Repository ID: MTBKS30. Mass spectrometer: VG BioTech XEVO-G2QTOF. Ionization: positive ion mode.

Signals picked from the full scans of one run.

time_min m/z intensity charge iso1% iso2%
6.78 541.213 4.2e2 1 38 -
6.78 557.254 2.5e2 - - -
6.78 513.206 1.6e2 - - -
6.78 541.232 5.1e2 - - -
6.78 586.275 4.0e2 - - -
6.78 572.258 1.8e2 - - -
6.78 496.197 1.7e2 - - -
6.78 90.506 1.2e2 - - -
6.79 188.955 1.9e2 - - -
6.79 130.963 1.7e2 - - -
6.79 503.205 3.7e2 - - -
6.80 481.214 3.4e2 - - -
6.80 648.217 2.5e2 - - -
6.80 516.247 2.3e2 - - -
6.80 483.232 1.7e2 - - -
6.80 565.140 1.6e2 - - -
6.80 102.032 1.4e2 - - -
6.80 128.951 1.3e2 - - -
6.80 156.991 1.3e2 - - -
6.80 130.049 1.3e2 - - -
6.80 481.227 5.6e2 - - -
6.80 441.302 3.6e2 - - -
6.80 110.020 3.4e2 - - -
6.80 529.202 2.0e2 - - -
6.80 423.293 1.8e2 - - -
6.80 522.208 1.2e2 - - -
6.80 516.265 3.2e2 - - -
6.80 102.011 2.6e2 - - -
6.80 544.297 2.5e2 - - -
6.83 224.164 3.6e2 - - -
6.83 449.113 1.9e2 - - -
6.83 211.171 1.4e2 - - -
6.84 439.234 1.7e2 - - -
6.84 587.295 1.5e2 - - -
6.84 90.504 1.4e2 - - -
6.84 421.230 5.3e2 - - -
6.84 603.171 2.7e2 - - -
6.84 295.229 2.6e2 - - -
6.84 521.211 2.2e2 - - -
6.85 558.240 3.9e2 - - -
